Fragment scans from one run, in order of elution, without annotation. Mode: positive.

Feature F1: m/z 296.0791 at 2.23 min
296.0800 100
268.0490 10
237.0588 6
236.0533 32
209.0656 5
200.0501 5
168.0581 6
166.9953 3
130.9723 4
84.9305 6
81.0392 4

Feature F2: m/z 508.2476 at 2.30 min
508.2498 48
490.2413 11
437.1971 8
420.2116 6
419.1991 17
391.1994 43
373.1869 7
245.1187 6
228.0978 16
227.0972 66
166.0445 6
110.0437 100
86.0659 5

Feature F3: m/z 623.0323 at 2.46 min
623.0311 100
559.0172 4
558.0139 25
541.0065 7
540.0032 75
477.9852 28
475.9885 17
455.9829 14
415.9660 10
413.9711 7
393.9646 14
373.9556 4
353.9453 4
351.9508 4
331.9440 9
289.9326 4

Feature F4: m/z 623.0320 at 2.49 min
623.0327 100
558.0134 21
541.0060 8
540.0033 68
477.9849 25
475.9889 14
455.9822 11
415.9655 9
413.9685 7
393.9647 14
351.9507 4
331.9418 7
289.9311 4
269.9243 4

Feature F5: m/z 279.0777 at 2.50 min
279.0771 19
213.0955 23
205.0277 6
204.0252 69
186.0134 46
155.9889 60
125.0641 8
124.0613 100
122.0449 9
109.0205 4
108.0168 60
93.0253 4
92.0200 37

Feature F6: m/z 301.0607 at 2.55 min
301.0616 100
289.9994 10
271.9942 6
253.9717 5
226.0039 6
207.9955 7
195.9561 14
157.9892 5
155.9882 11
146.0459 5
145.0416 15
122.0488 5
110.0322 6
108.0154 29
92.0196 9

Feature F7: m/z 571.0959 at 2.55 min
303.0583 5
302.0636 14
301.0606 100
293.0012 17

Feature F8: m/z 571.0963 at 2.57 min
303.0586 6
302.0639 15
301.0610 100
293.0014 16

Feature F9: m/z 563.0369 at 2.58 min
363.0031 8
344.9946 11
301.0622 4
294.9988 5
294.0035 16
293.0013 100
271.0175 5
155.9886 7

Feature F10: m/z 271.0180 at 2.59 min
156.9918 5
155.9887 61
116.0010 11
110.0322 7
109.0193 6
108.0168 100
93.0236 6
92.0201 76
65.0052 4

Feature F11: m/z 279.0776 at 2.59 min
279.0759 14
213.0962 21
204.0250 46
186.0127 36
155.9888 46
125.0635 8
124.0608 100
123.0512 4
122.0453 9
109.0198 4
108.0169 58
92.0201 41

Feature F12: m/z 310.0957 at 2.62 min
310.0952 39
282.0624 24
239.0733 16
238.0701 100
210.0731 12
210.0368 18
182.0391 7

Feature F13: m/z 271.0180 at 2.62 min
156.9910 5
155.9888 85
116.0012 15
110.0324 4
109.0202 5
108.0168 100
93.0232 4
92.0198 66
65.0040 4

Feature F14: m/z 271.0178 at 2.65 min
177.9522 4
155.9890 90
115.9994 17
110.0340 9
109.0217 7
108.0167 100
93.0237 6
92.0200 88
65.0068 4

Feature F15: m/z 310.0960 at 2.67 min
310.0955 59
283.0665 13
282.0628 92
239.0736 17
238.0701 100
211.0411 5
210.0734 24
210.0373 41
182.0399 11

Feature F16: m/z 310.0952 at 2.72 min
310.0951 48
283.0679 15
282.0625 64
239.0739 18
238.0705 100
210.0728 24
210.0367 24
182.0404 9

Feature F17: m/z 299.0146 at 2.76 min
299.0175 12
231.0367 6
213.0275 4
183.9866 100
177.9534 5
158.9047 7
148.0276 92
136.0138 56
120.0185 91
116.0014 18
114.9960 5
108.0160 22
93.0037 29
92.0220 6
65.0055 16

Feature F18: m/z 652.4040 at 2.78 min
440.2442 14
409.2733 4
310.1996 14
245.1160 13
244.1136 100
213.1423 12
197.1091 12
185.1442 8
169.1121 16
147.0525 10

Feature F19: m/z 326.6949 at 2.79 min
312.1223 5
310.1984 12
298.0597 16
282.2073 6
270.0634 7
268.0493 5
254.0645 18
245.1146 6
244.1124 100
227.0868 28
214.1481 5
213.1414 24
211.1257 10
198.1039 6
197.1084 32
185.1443 51
183.1287 7
170.1156 9
169.1108 53
157.1502 4
148.0610 4
147.0539 58
130.0246 30
86.0661 28
72.0492 16
70.0335 27

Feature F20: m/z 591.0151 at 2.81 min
308.9878 31
307.9936 12
306.9905 100
155.9883 6

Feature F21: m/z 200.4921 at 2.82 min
188.9831 6
187.9523 5
186.9573 8
185.9543 100
176.9570 6
169.9409 6
167.9412 44
156.9950 8
155.9886 55
139.9909 5
130.0382 5
109.0204 8
108.0171 40
107.0321 9
93.0265 9
92.0207 19
74.8987 13

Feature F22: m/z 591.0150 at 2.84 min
340.9673 6
308.9890 34
307.9931 9
306.9906 100
285.0071 4
155.9899 11

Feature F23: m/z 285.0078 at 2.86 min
156.9920 6
155.9887 71
129.9909 11
110.0336 5
109.0199 6
108.0170 100
93.0227 4
92.0202 75
65.0051 5

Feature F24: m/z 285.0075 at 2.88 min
157.9849 7
156.9928 5
155.9887 89
129.9918 11
110.0335 10
109.0185 4
108.0171 100
92.0201 86
65.0045 7

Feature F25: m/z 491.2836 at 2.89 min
235.1277 15
230.1418 8
229.1380 100
136.0517 27
70.0326 13

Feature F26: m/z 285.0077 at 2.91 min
156.9927 8
155.9888 76
129.9906 13
110.0334 8
109.0199 5
108.0163 100
93.0261 6
92.0203 92

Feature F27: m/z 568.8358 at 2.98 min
567.3209 6
470.2476 5
468.2375 26
450.2337 6
401.6513 5
371.1845 5
339.1845 10
325.1771 6
231.1002 17
230.0975 100
226.1026 7
225.1157 5
213.0673 13
200.1578 7
197.1044 7
134.0386 6
133.0343 7
115.0589 4
70.0321 5

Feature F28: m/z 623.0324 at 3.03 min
623.0325 100
559.0214 4
558.0145 24
541.0036 9
540.0043 72
477.9857 28
475.9897 15
457.9784 4
455.9831 13
415.9661 9
413.9702 8
393.9650 13
351.9531 4
331.9429 9
289.9323 6
269.9234 4

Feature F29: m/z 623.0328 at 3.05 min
623.0316 100
558.0161 25
541.0062 8
540.0038 79
478.9821 4
477.9837 31
475.9886 16
457.9797 6
455.9831 13
415.9640 9
413.9685 12
393.9647 15
351.9501 7
331.9411 7
289.9287 5

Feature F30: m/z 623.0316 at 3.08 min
623.0316 100
558.0162 21
541.0056 8
540.0041 76
477.9847 31
475.9890 17
457.9785 4
455.9844 14
415.9638 10
413.9690 7
393.9639 15
351.9512 7
331.9429 8

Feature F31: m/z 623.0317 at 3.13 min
623.0320 100
558.0143 23
541.0079 9
540.0036 77
477.9842 27
475.9888 14
457.9781 5
455.9825 11
415.9643 9
413.9691 7
393.9612 13
353.9488 4
351.9500 5
331.9434 7
289.9281 4

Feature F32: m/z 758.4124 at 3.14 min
758.4126 6
589.3052 11
588.3022 35
491.2486 6
346.1784 4
345.1760 17
344.1717 100
326.1623 4
268.1512 11
247.1130 4
245.1114 12
227.0859 24
217.1168 15
199.0884 8

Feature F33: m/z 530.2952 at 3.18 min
376.2175 6
284.1279 11
274.1436 5
230.1420 17
229.1373 100
217.1169 5
155.0590 50
128.0643 6
127.0602 31
120.0545 8
70.0328 9

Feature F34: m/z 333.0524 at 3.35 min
333.0518 100
311.0693 2
248.0397 1
246.0944 1
239.9955 1
232.0356 1
231.9784 1
230.0297 1
220.0317 1
213.9675 1
212.0142 1
185.0532 1
177.0312 5
173.0397 1
170.0316 1
161.9765 1
157.0578 1
156.0535 4
155.9860 2
154.0385 2
143.0145 1
130.9764 1
108.0174 5
80.0177 1

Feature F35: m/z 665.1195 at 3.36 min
373.0460 5
356.0394 14
355.0358 100
334.0596 4
333.0522 25
311.0750 4

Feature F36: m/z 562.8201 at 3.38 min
555.3326 19
473.2971 20
472.2883 36
456.2628 21
455.2616 78
454.2319 17
427.2625 14
425.2126 16
375.2282 14
345.1783 38
344.1710 73
343.1837 16
342.1724 43
333.0588 13
326.1602 34
292.1516 19
245.1115 15
229.1036 43
227.0862 84
217.1152 16
199.1235 61
199.0883 63
172.1312 20
171.1273 100
126.0317 20
120.0544 22
118.0597 34
70.0329 41

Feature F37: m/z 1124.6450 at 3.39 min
1124.6428 58
929.5176 4
928.5104 17
927.5035 51
926.5054 100
783.4711 6
782.4645 17
781.4608 35
754.4796 5
682.3950 12
653.3979 10
585.3356 7
584.3303 14
583.3231 25
555.3320 8
486.2654 6
472.2353 12
455.2538 8
453.2138 6
355.0307 8
344.1703 16
343.1732 5
342.1671 11
296.1823 5

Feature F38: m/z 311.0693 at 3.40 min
311.0686 20
245.0865 10
230.0630 5
218.0061 8
173.0379 9
157.0563 8
156.0542 100
155.9887 38
155.0471 7
154.0377 12
141.0319 5
127.0249 5
108.0169 42
92.0200 26

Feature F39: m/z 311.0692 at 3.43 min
311.0676 26
282.0610 4
245.0875 16
238.0725 6
230.0633 6
218.0028 10
173.0360 11
157.0555 7
156.0544 100
155.9883 35
155.0467 5
154.0371 10
141.0302 5
108.0172 40
92.0202 28

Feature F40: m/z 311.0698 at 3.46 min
311.0677 19
282.0596 6
245.0857 9
238.0691 8
218.0039 8
210.0718 4
173.0354 7
157.0584 5
156.0545 100
155.9890 22
154.0388 11
127.0242 4
108.0168 21
92.0206 14

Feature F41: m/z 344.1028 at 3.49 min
316.0678 15
299.0603 6
298.0609 23
288.0740 5
271.0668 12
270.0618 100
186.0716 4
185.0609 4

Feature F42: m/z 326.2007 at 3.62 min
297.0514 11
294.1749 5
232.0268 7
231.0708 11
218.9616 7
203.9842 13
173.0357 11
170.0692 22
169.0641 6
156.9931 7
155.9892 100
142.0368 85
140.0210 8
123.0208 6
109.0199 8
108.0166 62
93.0238 6
92.0206 43

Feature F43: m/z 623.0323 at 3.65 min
623.0318 100
558.0137 25
541.0056 10
540.0031 76
477.9837 27
475.9895 15
455.9827 12
415.9661 9
413.9714 9
393.9623 11
351.9493 7
333.9381 4
331.9438 7
289.9317 4

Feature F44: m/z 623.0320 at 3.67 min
623.0319 100
558.0139 25
541.0076 10
540.0039 80
478.9849 5
477.9850 33
475.9891 13
457.9781 5
455.9832 14
415.9674 13
413.9712 9
393.9631 14
351.9515 5
331.9440 8
291.9261 4
287.9397 4

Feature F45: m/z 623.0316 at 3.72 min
623.0319 100
559.0184 4
558.0162 23
541.0073 6
540.0034 77
478.9810 5
477.9850 27
475.9905 15
457.9821 4
455.9816 15
415.9665 9
413.9710 12
393.9621 16
373.9555 4
353.9462 4
351.9513 6
333.9423 4
331.9421 9
289.9312 6
287.9349 3
269.9239 4

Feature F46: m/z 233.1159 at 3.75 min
233.1160 75
231.1003 5
219.0944 16
218.0912 100
217.0833 32
216.0739 8
215.0686 6
206.0866 7
205.0818 50
204.0740 53
203.0667 71
202.0593 8
193.0789 5
192.0719 22
191.0657 73
190.0573 12
179.0627 10
178.0568 28
155.0623 23
153.0460 7
141.0458 10
129.0441 11
117.0433 29
115.0273 12
105.0417 28
103.0261 7
91.0247 35

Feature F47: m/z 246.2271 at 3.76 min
246.2268 100
229.2178 7
228.2163 28
226.1649 4
202.1976 8
181.1619 4
180.1567 11
156.9581 6
138.1096 3
124.0636 5
107.0568 8
106.0579 21
102.0634 6
93.0409 4
88.0460 11
83.0558 5
79.0225 8
69.0371 4

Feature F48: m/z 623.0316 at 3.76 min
623.0311 100
558.0133 21
541.0024 10
540.0044 66
478.9856 4
477.9850 27
475.9861 12
457.9756 3
455.9832 12
415.9652 11
413.9703 8
393.9617 12
351.9510 4
331.9426 4
291.9263 3
289.9325 5
278.1780 7

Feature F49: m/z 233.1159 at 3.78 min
233.1154 67
231.0999 5
219.0944 14
218.0914 100
217.0834 34
216.0748 9
215.0670 6
206.0858 7
205.0820 53
204.0741 60
203.0671 76
202.0589 10
193.0806 4
192.0716 25
191.0657 75
190.0582 15
189.0499 6
179.0629 9
178.0570 27
155.0625 27
153.0473 4
141.0454 10
129.0448 12
117.0431 26
115.0274 13
105.0419 26
91.0247 37

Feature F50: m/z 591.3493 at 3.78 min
279.1805 20
278.1768 100
233.1160 16

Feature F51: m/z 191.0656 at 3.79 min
191.0659 100
189.0501 47
178.0566 5
166.0522 3
165.0480 23
115.0273 3

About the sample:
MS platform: impact HD
Preparation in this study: Culture on ISP2 agar 4 days, extracted with 50% MeOH/water, freeze-dried and resuspended; UltiMate 3000 UPLC, Kinetex 1.7 um C18 column, Bruker Maxis Impact Q-TOF, ESI positive.
Sample: method: C18 reversed phase, positive ESI, Q-TOF (impact HD); run type: pooled QC
Study: Amycolatopsis sp AA4 - small dataset
Tags: Amycolatopsis, Actinobacteria
